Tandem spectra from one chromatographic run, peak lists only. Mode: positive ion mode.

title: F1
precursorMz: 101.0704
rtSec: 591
peak_list:
- mz: 82.9363
  intensity: 816
- mz: 101.0713
  intensity: 1000

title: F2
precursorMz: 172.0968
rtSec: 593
peak_list:
- mz: 87.0424
  intensity: 611
- mz: 97.1035
  intensity: 416
- mz: 126.0363
  intensity: 487
- mz: 129.0785
  intensity: 301
- mz: 137.9204
  intensity: 407
- mz: 148.9682
  intensity: 425
- mz: 153.9369
  intensity: 257
- mz: 154.9127
  intensity: 53
- mz: 155.0587
  intensity: 451
- mz: 156.1225
  intensity: 425
- mz: 172.0948
  intensity: 1000

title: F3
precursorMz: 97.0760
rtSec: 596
peak_list:
- mz: 97.0212
  intensity: 193
- mz: 97.0757
  intensity: 1000

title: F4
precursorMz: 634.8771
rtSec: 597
peak_list:
- mz: 158.9638
  intensity: 353
- mz: 178.9240
  intensity: 159
- mz: 226.9507
  intensity: 1000
- mz: 227.9547
  intensity: 154
- mz: 294.7144
  intensity: 154
- mz: 294.9339
  intensity: 238
- mz: 309.2153
  intensity: 147
- mz: 362.9252
  intensity: 685
- mz: 430.9150
  intensity: 610
- mz: 498.9035
  intensity: 304
- mz: 499.9021
  intensity: 161
- mz: 603.7357
  intensity: 152
- mz: 632.4336
  intensity: 161
- mz: 633.3738
  intensity: 156

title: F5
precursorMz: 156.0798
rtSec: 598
peak_list:
- mz: 95.0594
  intensity: 134
- mz: 115.9638
  intensity: 114
- mz: 126.0564
  intensity: 103
- mz: 131.9902
  intensity: 103
- mz: 137.0695
  intensity: 122
- mz: 143.9928
  intensity: 120
- mz: 156.0809
  intensity: 1000

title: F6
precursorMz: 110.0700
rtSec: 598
peak_list:
- mz: 79.0172
  intensity: 172
- mz: 88.0214
  intensity: 198
- mz: 91.9702
  intensity: 161
- mz: 91.9950
  intensity: 169
- mz: 92.9492
  intensity: 156
- mz: 96.0291
  intensity: 217
- mz: 97.0273
  intensity: 351
- mz: 97.9693
  intensity: 126
- mz: 98.0131
  intensity: 799
- mz: 100.0100
  intensity: 303
- mz: 101.9381
  intensity: 169
- mz: 106.0369
  intensity: 223
- mz: 107.0177
  intensity: 156
- mz: 110.0724
  intensity: 1000

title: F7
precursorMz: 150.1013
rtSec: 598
peak_list:
- mz: 100.9610
  intensity: 479
- mz: 101.9843
  intensity: 344
- mz: 103.9572
  intensity: 546
- mz: 112.9569
  intensity: 639
- mz: 116.9682
  intensity: 773
- mz: 118.9664
  intensity: 1000
- mz: 126.9664
  intensity: 252
- mz: 130.9649
  intensity: 487
- mz: 131.9491
  intensity: 857
- mz: 131.9742
  intensity: 286
- mz: 132.9059
  intensity: 446
- mz: 150.1013
  intensity: 538

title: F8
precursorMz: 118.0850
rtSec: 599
peak_list:
- mz: 82.0138
  intensity: 299
- mz: 84.0517
  intensity: 143
- mz: 85.9431
  intensity: 209
- mz: 96.0115
  intensity: 266
- mz: 97.9634
  intensity: 193
- mz: 98.0126
  intensity: 258
- mz: 107.0177
  intensity: 213
- mz: 110.0100
  intensity: 262
- mz: 116.0348
  intensity: 242
- mz: 118.0881
  intensity: 1000

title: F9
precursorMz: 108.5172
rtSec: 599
peak_list:
- mz: 74.9946
  intensity: 107
- mz: 77.8726
  intensity: 121
- mz: 77.9990
  intensity: 109
- mz: 86.0031
  intensity: 209
- mz: 87.0031
  intensity: 385
- mz: 88.0250
  intensity: 109
- mz: 89.0088
  intensity: 114
- mz: 95.0283
  intensity: 139
- mz: 96.0086
  intensity: 339
- mz: 97.0250
  intensity: 128
- mz: 98.0117
  intensity: 1000
- mz: 99.0144
  intensity: 125
- mz: 105.0137
  intensity: 111
- mz: 106.0327
  intensity: 121

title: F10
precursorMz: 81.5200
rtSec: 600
peak_list:
- mz: 79.0183
  intensity: 1000

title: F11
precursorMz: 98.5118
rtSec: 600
peak_list:
- mz: 77.9985
  intensity: 133
- mz: 79.0171
  intensity: 130
- mz: 83.8967
  intensity: 35
- mz: 86.0056
  intensity: 41
- mz: 87.0031
  intensity: 1000
- mz: 88.0031
  intensity: 67
- mz: 88.0222
  intensity: 315
- mz: 90.0075
  intensity: 35
- mz: 91.0079
  intensity: 32
- mz: 96.0089
  intensity: 521
- mz: 97.0091
  intensity: 91

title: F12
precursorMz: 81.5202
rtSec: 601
peak_list:
- mz: 79.0181
  intensity: 1000

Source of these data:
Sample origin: Homo sapiens
Mass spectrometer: maXis
Sample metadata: treatment: personal products before study; time: week 0; material: skin swab, Face; method: C18 positive ESI, maXis Q-TOF; clinical group: healthy
Title: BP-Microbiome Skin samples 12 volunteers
